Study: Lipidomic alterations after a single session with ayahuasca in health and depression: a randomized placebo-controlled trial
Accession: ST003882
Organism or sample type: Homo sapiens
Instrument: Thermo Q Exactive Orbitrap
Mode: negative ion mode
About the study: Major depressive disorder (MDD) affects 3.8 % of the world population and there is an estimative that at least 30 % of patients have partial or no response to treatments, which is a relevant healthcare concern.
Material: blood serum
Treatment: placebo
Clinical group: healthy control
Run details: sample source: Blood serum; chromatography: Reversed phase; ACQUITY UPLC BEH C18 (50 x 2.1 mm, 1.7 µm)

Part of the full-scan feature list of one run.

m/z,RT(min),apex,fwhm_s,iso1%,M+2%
542.347,10.44,1.5e5,6,-,-
256.946,10.45,4.4e5,45,-,-
156.944,10.45,4.1e5,49,-,-
315.927,10.45,4.0e5,13,-,-
695.630,10.45,3.7e5,6,-,-
769.316,10.45,3.0e5,8,61,-
650.799,10.45,2.8e5,8,-,-
435.861,10.45,2.6e5,19,-,-
259.119,10.45,2.4e5,14,-,-
360.017,10.45,2.0e5,19,-,-
537.011,10.45,1.9e5,5,-,-
412.950,10.47,4.2e5,32,-,-
314.873,10.47,3.4e5,33,-,-
686.569,10.47,2.7e5,28,-,-
464.016,10.47,2.5e5,17,-,-
253.217,10.47,2.5e5,13,-,-
661.614,10.47,2.4e5,9,-,-
140.972,10.47,2.3e5,45,-,-
415.234,10.48,2.9e5,16,-,-
364.889,10.48,1.7e5,8,-,-
634.328,10.49,4.2e5,13,-,-
235.954,10.49,3.6e5,16,-,-
316.925,10.49,3.5e5,38,-,-
290.883,10.49,3.1e5,27,-,-
819.314,10.49,2.5e5,7,-,-
276.943,10.50,4.5e5,50,-,-
663.629,10.50,4.3e5,12,-,-
621.208,10.50,3.4e5,33,-,-
287.912,10.50,2.6e5,11,-,-
418.955,10.50,2.5e5,10,-,-
605.588,10.50,2.1e5,8,-,-
396.877,10.51,4.3e5,30,-,-
312.899,10.51,3.7e5,33,-,-
209.004,10.51,3.7e5,42,-,-
869.610,10.51,3.5e5,21,-,-
183.033,10.51,3.1e5,21,-,-
711.343,10.51,2.9e5,8,-,-
562.289,10.51,2.6e5,6,-,-
478.986,10.51,2.5e5,4,-,-
241.145,10.51,2.4e5,7,-,-
358.962,10.51,2.4e5,6,-,-
743.336,10.51,2.3e5,6,-,-
124.848,10.51,1.8e5,14,-,-
413.221,10.51,1.8e5,4,-,-
635.324,10.52,4.3e5,11,-,-
255.949,10.52,4.2e5,47,-,-
526.331,10.52,3.9e5,27,-,-
338.914,10.52,3.8e5,32,-,-
294.888,10.52,3.6e5,33,-,-
442.980,10.52,3.6e5,25,-,-
421.203,10.52,3.1e5,13,-,-
563.277,10.52,3.1e5,32,-,-
325.311,10.52,2.9e5,18,-,-
174.992,10.52,2.7e5,26,-,-
268.902,10.52,2.3e5,30,-,-
603.324,10.52,1.9e5,6,-,-
372.886,10.54,3.6e5,41,-,-
355.011,10.54,3.4e5,67,-,-
469.311,10.54,3.2e5,17,-,-
360.879,10.54,2.7e5,8,-,-
637.306,10.54,2.6e5,8,-,-
529.269,10.54,2.2e5,4,-,-
537.680,10.54,2.1e5,3,-,-
285.207,10.54,2.0e5,6,-,-
550.840,10.55,4.5e5,20,-,-
445.258,10.55,4.2e5,19,-,-
418.968,10.55,3.8e5,50,-,-
390.843,10.55,3.2e5,4,-,-
254.907,10.55,3.1e5,8,-,-
597.217,10.55,3.1e5,13,-,-
300.912,10.55,3.0e5,20,-,-
259.155,10.55,2.9e5,13,-,-
332.884,10.55,2.8e5,16,-,-
572.824,10.55,2.5e5,6,-,-
204.000,10.55,2.0e5,7,-,-
353.930,10.56,4.2e5,30,-,-
314.916,10.56,3.9e5,40,-,-
670.298,10.56,3.2e5,26,-,-
925.630,10.56,2.5e5,4,-,-
172.142,10.56,2.4e5,5,-,-
333.156,10.56,2.3e5,8,-,-
338.240,10.56,2.0e5,5,-,-
561.452,10.57,4.4e5,13,-,-
621.474,10.57,4.4e5,6,-,-
724.288,10.57,3.8e5,20,-,-
302.999,10.57,3.7e5,69,-,-
465.335,10.57,3.4e5,7,-,-
276.959,10.57,3.1e5,17,-,-
437.026,10.57,3.0e5,9,-,-
397.931,10.57,2.6e5,17,-,-
195.933,10.57,2.3e5,13,-,-
318.037,10.58,3.3e5,40,-,-
416.942,10.58,3.3e5,30,-,-
334.939,10.58,3.1e5,42,-,-
689.309,10.58,2.9e5,18,-,-
234.976,10.58,2.9e5,36,-,-
500.916,10.58,2.9e5,21,-,-
465.264,10.58,2.1e5,7,-,-
275.971,10.58,2.0e5,5,-,-
725.284,10.59,4.5e5,21,-,-
750.304,10.59,3.5e5,17,-,-
557.300,10.59,3.2e5,20,-,-
707.656,10.59,3.1e5,4,-,-
484.313,10.59,2.7e5,23,-,-
209.934,10.59,2.4e5,15,-,-
156.998,10.59,2.0e5,6,-,-
330.947,10.59,2.0e5,9,-,-
301.078,10.59,1.9e5,8,-,-
567.378,10.61,4.1e5,18,-,-
413.221,10.61,2.6e5,11,-,-
598.939,10.61,2.4e5,14,-,-
671.578,10.61,2.2e5,4,-,-
141.011,10.62,4.3e5,14,-,-
376.891,10.62,2.7e5,18,-,-
301.130,10.62,2.6e5,6,-,-
465.352,10.62,2.3e5,18,-,-
287.045,10.62,1.8e5,4,-,-
196.994,10.63,3.8e5,50,-,-
435.861,10.63,2.6e5,6,-,-
268.901,10.63,2.4e5,12,-,-
749.330,10.64,4.5e5,25,-,-
639.264,10.64,3.2e5,8,-,-
713.301,10.64,2.2e5,12,-,-
257.103,10.64,2.1e5,14,-,-
727.282,10.64,2.1e5,8,-,-
389.291,10.64,1.7e5,13,-,-
478.934,10.65,4.0e5,38,-,-
472.917,10.65,3.7e5,33,-,-
875.302,10.65,3.7e5,16,-,-
545.458,10.65,3.4e5,6,-,-
378.985,10.65,2.7e5,22,-,-
203.030,10.65,2.3e5,12,-,-
194.989,10.65,1.9e5,7,-,-
126.987,10.65,1.7e5,4,-,-
428.915,10.67,4.5e5,36,-,-
711.304,10.67,4.0e5,23,-,-
203.983,10.67,3.8e5,65,-,-
769.367,10.67,3.2e5,7,-,-
572.877,10.67,2.9e5,48,-,-
592.921,10.67,2.8e5,32,-,-
253.217,10.67,2.6e5,9,-,-
332.884,10.67,2.5e5,4,-,-
456.844,10.67,2.3e5,4,-,-
328.959,10.68,3.4e5,38,-,-
512.856,10.68,2.8e5,22,-,-
661.526,10.68,2.7e5,26,-,-
216.004,10.69,3.7e5,16,-,-
703.661,10.69,3.1e5,11,-,-
359.208,10.69,2.8e5,10,-,-
418.955,10.69,2.7e5,7,-,-
693.339,10.70,3.7e5,20,-,-
350.850,10.70,3.5e5,42,-,-
336.952,10.71,4.3e5,32,-,-
438.967,10.71,2.6e5,16,-,-
561.326,10.71,2.3e5,6,-,-
168.020,10.71,2.3e5,6,-,-
347.171,10.71,2.0e5,7,-,-
510.918,10.72,3.8e5,37,-,-
633.327,10.72,2.7e5,4,-,-
466.471,10.72,2.5e5,11,-,-
259.119,10.72,2.0e5,11,-,-
365.032,10.74,3.9e5,32,-,-
306.027,10.74,3.3e5,52,-,-
838.328,10.74,3.2e5,19,-,-
172.142,10.74,2.1e5,8,-,-
478.986,10.75,2.7e5,23,-,-
651.520,10.75,2.4e5,4,-,-
363.202,10.75,2.3e5,6,-,-
874.306,10.75,2.3e5,11,-,-
168.914,10.75,2.0e5,6,-,-
496.891,10.76,3.3e5,34,-,-
620.298,10.76,3.2e5,11,-,-
300.081,10.76,3.1e5,15,-,-
389.077,10.76,2.9e5,14,-,-
299.186,10.76,1.8e5,8,-,-
257.052,10.77,2.5e5,11,-,-
141.062,10.77,2.4e5,21,-,-
445.258,10.78,4.2e5,9,-,-
873.303,10.78,3.4e5,19,-,-
487.290,10.78,3.3e5,47,-,-
224.993,10.78,3.1e5,10,-,-
715.395,10.78,2.8e5,6,-,-
839.326,10.78,2.7e5,18,-,-
202.997,10.78,2.5e5,18,-,-
217.088,10.78,2.5e5,49,-,-
417.322,10.78,2.3e5,13,-,-
187.098,10.78,2.2e5,11,-,-
437.026,10.78,2.2e5,11,-,-
203.030,10.78,2.0e5,4,-,-
284.031,10.79,3.8e5,52,-,-
900.595,10.79,3.5e5,26,-,-
373.011,10.79,3.1e5,31,-,-
301.011,10.79,3.1e5,52,-,-
464.016,10.79,3.1e5,15,-,-
224.023,10.79,3.1e5,28,-,-
585.332,10.79,2.8e5,9,-,-
456.935,10.79,2.7e5,11,-,-
254.907,10.79,2.7e5,6,-,-
442.980,10.79,2.5e5,11,-,-
183.033,10.79,2.4e5,16,-,-
389.218,10.79,2.3e5,5,-,-
572.823,10.79,2.3e5,15,-,-
375.239,10.79,2.2e5,9,-,-
330.947,10.79,2.0e5,4,-,-
459.327,10.81,3.7e5,26,-,-
285.026,10.81,3.5e5,62,-,-
317.019,10.81,2.3e5,8,-,-
211.134,10.81,2.2e5,6,-,-
178.978,10.82,2.5e5,6,-,-
174.992,10.83,2.1e5,7,-,-
209.969,10.84,3.3e5,9,-,-
509.360,10.84,3.2e5,9,-,-
440.949,10.84,2.9e5,42,-,-
670.298,10.84,2.5e5,9,-,-
407.283,10.84,2.3e5,8,-,-
318.037,10.84,2.3e5,10,-,-
623.574,10.85,4.3e5,6,-,-
627.521,10.85,4.1e5,6,-,-
275.971,10.85,2.9e5,7,-,-
459.260,10.85,2.8e5,13,-,-
676.293,10.85,2.4e5,4,-,-
377.967,10.85,2.4e5,11,-,-
360.017,10.87,2.8e5,12,-,-
290.884,10.87,2.6e5,6,-,-
216.918,10.87,2.4e5,41,-,-
653.536,10.88,4.5e5,5,-,-
275.026,10.88,3.5e5,41,-,-
252.979,10.88,3.1e5,17,-,-
483.002,10.88,2.7e5,28,-,-
362.982,10.89,3.5e5,38,-,-
605.462,10.89,3.3e5,11,-,-
141.023,10.90,4.3e5,14,-,-
457.999,10.90,3.5e5,49,-,-
598.939,10.90,2.4e5,8,-,-
199.134,10.90,2.3e5,6,-,-
747.723,10.91,4.3e5,10,52,-
276.959,10.91,3.0e5,14,-,-
328.885,10.91,2.9e5,48,-,-
402.998,10.91,2.7e5,13,-,-
228.045,10.91,2.1e5,7,-,-
345.228,10.92,3.0e5,13,-,-
325.239,10.92,2.7e5,6,-,-
303.145,10.92,2.4e5,11,-,-
438.979,10.94,2.9e5,16,-,-
429.213,10.94,2.8e5,6,-,-
257.052,10.94,2.7e5,6,-,-
125.043,10.94,2.6e5,9,-,-
417.322,10.94,2.3e5,4,-,-
151.040,10.94,2.1e5,7,-,-
203.030,10.94,2.1e5,6,-,-
172.142,10.95,2.4e5,6,-,-
405.213,10.95,2.4e5,14,-,-
465.987,10.95,1.9e5,6,-,-
357.156,10.95,1.9e5,3,-,-
334.993,10.96,2.9e5,43,-,-
183.033,10.96,2.3e5,3,-,-
433.244,10.97,2.9e5,6,-,-
141.053,10.97,1.9e5,4,-,-
621.001,10.98,3.2e5,15,-,-
299.187,10.98,3.0e5,7,-,-
489.248,10.98,3.0e5,14,-,-
403.270,10.98,2.2e5,3,-,-
416.976,11.00,4.6e5,36,-,-
759.403,11.00,4.2e5,16,-,-
531.284,11.00,3.2e5,49,-,-
952.828,11.00,3.0e5,5,-,-
415.197,11.00,2.8e5,21,-,-
168.914,11.00,2.8e5,5,-,-
174.992,11.00,2.5e5,9,-,-
411.348,11.00,2.3e5,9,-,-
257.212,11.00,2.1e5,6,-,-
229.144,11.00,2.1e5,4,-,-
684.598,11.01,3.5e5,43,-,-
925.810,11.01,3.5e5,7,-,-
461.240,11.01,3.0e5,6,-,-
309.205,11.01,2.9e5,19,-,-
689.681,11.01,2.8e5,9,-,-
549.525,11.01,2.6e5,8,-,-
746.514,11.02,4.3e5,9,-,-
453.289,11.02,2.7e5,8,-,-
315.928,11.02,2.1e5,9,-,-
437.437,11.03,4.2e5,14,-,-
301.129,11.03,3.0e5,3,-,-
789.770,11.03,3.0e5,10,-,-
287.150,11.03,2.4e5,7,-,-
188.035,11.03,2.3e5,4,-,-
200.174,11.03,2.1e5,5,-,-
610.389,11.04,4.4e5,15,-,-
549.365,11.04,3.4e5,21,-,-
194.989,11.04,2.9e5,9,-,-
787.755,11.04,2.6e5,7,-,-
464.016,11.07,3.9e5,38,-,-
227.129,11.07,3.0e5,9,-,-
227.092,11.07,2.6e5,7,-,-
445.259,11.08,2.6e5,11,-,-
417.250,11.08,2.3e5,4,-,-
690.338,11.08,2.0e5,7,-,-
215.010,11.08,1.9e5,5,-,-
141.011,11.09,4.3e5,20,-,-
879.530,11.09,3.5e5,15,-,-
661.526,11.09,2.8e5,21,-,-
889.513,11.09,2.8e5,13,-,-
447.271,11.09,2.7e5,5,-,-
731.729,11.09,2.5e5,8,-,-
840.576,11.10,3.9e5,16,-,-
429.213,11.10,3.4e5,15,-,-
489.271,11.10,2.8e5,21,-,-
211.134,11.10,2.5e5,14,-,-
319.176,11.10,2.5e5,5,-,-
416.942,11.10,2.4e5,3,-,-
239.129,11.10,2.4e5,11,-,-
440.950,11.10,2.4e5,4,-,-
1005.554,11.12,3.1e5,9,-,-
714.508,11.12,1.9e5,4,-,-
1003.607,11.13,3.9e5,16,-,-
684.590,11.13,3.7e5,5,-,-
1042.530,11.13,3.5e5,13,-,-
755.544,11.13,3.3e5,10,-,-
301.202,11.13,2.3e5,6,-,-
760.764,11.14,4.2e5,12,-,-
877.531,11.14,3.9e5,14,-,-
473.279,11.14,3.4e5,16,-,-
358.962,11.14,3.0e5,27,-,-
834.545,11.14,2.9e5,6,-,-
860.569,11.14,2.4e5,7,-,-
261.134,11.14,2.0e5,9,-,-
323.221,11.15,4.2e5,139,-,-
125.043,11.15,3.2e5,4,-,-
303.145,11.15,3.1e5,11,-,-
217.088,11.15,2.0e5,7,-,-
702.597,11.16,3.3e5,16,-,-
408.190,11.16,2.3e5,9,-,-
151.040,11.16,2.2e5,7,-,-
297.008,11.17,3.8e5,39,-,-
215.165,11.17,2.7e5,11,-,-
135.045,11.17,2.5e5,4,-,-
977.922,11.19,3.4e5,18,-,-
285.271,11.19,3.1e5,27,-,-
334.993,11.19,2.5e5,6,-,-
199.134,11.19,2.0e5,9,-,-
198.976,11.19,2.0e5,5,-,-
372.887,11.19,1.8e5,6,-,-
280.979,11.20,3.7e5,71,-,-
469.029,11.20,3.6e5,62,-,-
257.052,11.20,3.5e5,13,-,-
953.554,11.20,3.0e5,15,-,-
433.245,11.20,2.4e5,6,-,-
102.851,11.20,1.8e5,9,-,-
881.622,11.21,4.5e5,7,-,-
717.591,11.21,3.8e5,18,-,-
300.081,11.21,3.6e5,19,-,-
1007.584,11.21,3.4e5,12,-,-
284.030,11.21,2.5e5,6,-,-
445.208,11.21,2.3e5,11,-,-
549.526,11.21,2.1e5,6,-,-
355.176,11.21,1.9e5,5,-,-
961.552,11.22,4.1e5,16,-,-
391.198,11.22,3.0e5,11,-,-
301.011,11.22,2.8e5,15,-,-
357.156,11.22,2.6e5,13,-,-
387.166,11.22,2.5e5,14,-,-
373.223,11.23,3.3e5,15,-,-
748.584,11.23,3.1e5,6,-,-
926.579,11.23,2.9e5,11,-,-
764.599,11.23,2.6e5,12,-,-
963.552,11.25,4.0e5,13,-,-
1004.609,11.25,3.7e5,7,-,-
168.914,11.25,3.3e5,74,-,-
287.045,11.25,3.0e5,42,-,-
483.173,11.25,2.7e5,32,-,-
872.596,11.25,2.5e5,9,-,-
422.302,11.27,3.4e5,18,-,-
129.019,11.27,3.1e5,4,-,-
150.002,11.27,2.4e5,6,-,-
187.010,11.28,3.0e5,36,-,-
520.971,11.28,2.1e5,8,-,-
747.582,11.29,4.3e5,21,-,-
962.554,11.29,3.9e5,15,-,-
871.593,11.29,3.5e5,9,-,-
238.990,11.29,3.3e5,5,-,-
873.586,11.29,3.0e5,11,-,-
155.108,11.29,2.5e5,8,-,-
153.092,11.29,2.2e5,6,-,-
479.484,11.30,4.4e5,18,-,-
842.593,11.30,3.9e5,15,-,-
905.585,11.30,3.8e5,9,-,-
898.612,11.30,3.2e5,6,-,-
487.255,11.30,3.0e5,8,-,-
419.240,11.30,2.4e5,8,-,-
231.087,11.30,2.3e5,6,-,-
216.918,11.30,2.3e5,14,-,-
140.972,11.30,2.1e5,9,-,-
447.224,11.32,2.4e5,5,-,-
418.913,11.32,2.4e5,8,-,-
634.659,11.33,4.5e5,6,-,-
799.553,11.33,4.5e5,21,67,62
350.948,11.33,3.6e5,48,-,-
204.000,11.33,2.5e5,26,-,-
475.291,11.33,2.3e5,21,-,-
980.605,11.34,3.4e5,18,-,-
